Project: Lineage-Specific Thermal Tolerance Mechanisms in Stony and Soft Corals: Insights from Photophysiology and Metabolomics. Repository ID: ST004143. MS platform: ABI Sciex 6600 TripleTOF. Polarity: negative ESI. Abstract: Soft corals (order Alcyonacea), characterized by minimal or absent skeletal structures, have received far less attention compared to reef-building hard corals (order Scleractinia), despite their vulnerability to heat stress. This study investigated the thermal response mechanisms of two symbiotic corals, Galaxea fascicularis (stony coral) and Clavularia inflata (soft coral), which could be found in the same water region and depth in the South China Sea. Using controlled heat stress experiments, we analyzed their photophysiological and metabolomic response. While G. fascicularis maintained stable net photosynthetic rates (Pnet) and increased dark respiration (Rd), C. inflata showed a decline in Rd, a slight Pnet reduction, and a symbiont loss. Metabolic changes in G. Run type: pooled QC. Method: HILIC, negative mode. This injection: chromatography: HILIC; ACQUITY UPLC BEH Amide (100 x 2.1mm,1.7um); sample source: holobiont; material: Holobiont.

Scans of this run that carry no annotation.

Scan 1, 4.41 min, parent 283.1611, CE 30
picco 59.013: 0.72;
picco 122.038: 0.05;
picco 130.086: 1.00;
picco 157.033: 0.27;
picco 201.015: 0.12;
picco 201.029: 0.24

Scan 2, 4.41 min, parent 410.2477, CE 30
picco 59.014: 1.00;
picco 176.091: 0.37

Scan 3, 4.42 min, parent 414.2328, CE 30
picco 114.060: 0.07;
picco 130.087: 0.64;
picco 256.199: 0.31;
picco 272.089: 0.32;
picco 272.104: 0.22;
picco 299.200: 0.57;
picco 414.236: 1.00

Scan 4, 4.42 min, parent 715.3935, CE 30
picco 130.085: 0.03;
picco 247.171: 0.03;
picco 685.395: 0.01;
picco 715.390: 1.00

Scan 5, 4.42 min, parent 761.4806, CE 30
picco 59.014: 0.06;
picco 176.090: 1.00;
picco 293.173: 0.24

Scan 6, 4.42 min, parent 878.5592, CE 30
picco 176.090: 1.00;
picco 293.165: 0.76;
picco 410.247: 0.10

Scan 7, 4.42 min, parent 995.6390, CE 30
picco 176.089: 0.35;
picco 293.165: 0.54;
picco 527.334: 1.00

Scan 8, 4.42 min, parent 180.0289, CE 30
picco 60.992: 0.10;
picco 61.991: 1.00;
picco 62.997: 0.50;
picco 65.997: 0.21

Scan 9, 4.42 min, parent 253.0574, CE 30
picco 78.960: 0.79;
picco 171.003: 1.00

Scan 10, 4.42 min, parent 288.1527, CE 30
picco 41.999: 0.06;
picco 97.039: 0.04;
picco 130.087: 1.00;
picco 136.051: 0.07;
picco 139.050: 0.16;
picco 139.056: 0.04;
picco 154.060: 0.11;
picco 154.993: 0.04;
picco 198.045: 0.05;
picco 229.048: 0.05

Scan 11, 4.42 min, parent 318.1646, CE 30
picco 59.014: 1.00;
picco 130.086: 0.03;
picco 157.033: 0.20;
picco 160.013: 0.03;
picco 201.025: 0.60

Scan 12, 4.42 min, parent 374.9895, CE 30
picco 59.014: 0.16;
picco 156.979: 0.05;
picco 173.010: 0.16;
picco 217.001: 1.00;
picco 258.137: 0.02

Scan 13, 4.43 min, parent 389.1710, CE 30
picco 59.016: 0.25;
picco 73.044: 0.09;
picco 127.052: 0.12;
picco 130.086: 0.10;
picco 185.088: 0.10;
picco 272.098: 1.00

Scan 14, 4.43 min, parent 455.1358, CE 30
picco 129.021: 1.00;
picco 323.086: 0.14

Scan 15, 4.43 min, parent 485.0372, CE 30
picco 201.015: 0.24;
picco 201.026: 1.00

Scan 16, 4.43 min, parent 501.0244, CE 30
picco 201.021: 0.18;
picco 201.035: 0.25;
picco 217.005: 0.84;
picco 300.168: 0.06;
picco 343.037: 0.20;
picco 359.013: 0.81;
picco 471.260: 1.00;
picco 483.218: 0.31;
picco 483.269: 0.47

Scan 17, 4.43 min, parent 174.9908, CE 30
picco 58.831: 0.04;
picco 59.015: 1.00

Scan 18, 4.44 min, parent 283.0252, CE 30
picco 59.014: 1.00;
picco 61.989: 0.19;
picco 80.965: 0.08;
picco 130.087: 0.19;
picco 145.096: 0.08;
picco 157.035: 0.43;
picco 201.011: 0.06;
picco 201.027: 0.15;
picco 248.963: 0.07;
picco 248.982: 0.03

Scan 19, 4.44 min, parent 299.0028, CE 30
picco 57.979: 0.02;
picco 59.014: 1.00;
picco 156.984: 0.08;
picco 173.012: 0.52;
picco 217.000: 0.88

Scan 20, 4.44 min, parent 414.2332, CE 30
picco 130.085: 0.41;
picco 201.028: 0.43;
picco 272.097: 1.00

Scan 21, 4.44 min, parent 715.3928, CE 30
picco 685.347: 0.05;
picco 685.377: 0.10;
picco 715.393: 1.00

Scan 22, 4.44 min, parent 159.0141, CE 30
picco 41.999: 0.07;
picco 59.015: 1.00

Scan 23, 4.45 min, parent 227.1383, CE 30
picco 82.070: 0.47;
picco 109.023: 0.33;
picco 114.052: 1.00;
picco 130.089: 0.47;
picco 131.085: 0.12;
picco 183.004: 0.56

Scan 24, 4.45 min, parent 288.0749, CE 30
picco 42.000: 0.04;
picco 57.977: 0.03;
picco 125.032: 0.07;
picco 130.086: 1.00;
picco 136.051: 0.06;
picco 139.050: 0.07;
picco 142.965: 0.04;
picco 154.059: 0.09

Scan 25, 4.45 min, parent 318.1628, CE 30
picco 59.014: 1.00;
picco 157.035: 0.16;
picco 159.018: 0.03;
picco 200.139: 0.06;
picco 201.024: 0.55;
picco 217.002: 0.07;
picco 244.128: 0.05

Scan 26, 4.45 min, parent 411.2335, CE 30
picco 290.904: 0.30;
picco 308.918: 0.08;
picco 384.207: 0.35;
picco 384.226: 1.00

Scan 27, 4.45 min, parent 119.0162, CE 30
picco 59.015: 1.00

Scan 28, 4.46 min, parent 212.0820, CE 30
picco 41.999: 0.06;
picco 72.997: 0.31;
picco 76.971: 1.00;
picco 94.984: 0.44;
picco 130.086: 0.31

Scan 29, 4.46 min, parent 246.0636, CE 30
picco 98.979: 1.00;
picco 130.085: 0.40;
picco 130.094: 0.40

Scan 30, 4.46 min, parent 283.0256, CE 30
picco 59.014: 0.81;
picco 61.989: 1.00;
picco 156.065: 0.06;
picco 157.036: 0.13;
picco 159.091: 0.05;
picco 159.099: 0.08;
picco 171.098: 0.07;
picco 189.100: 0.22;
picco 193.101: 0.07;
picco 201.021: 0.32
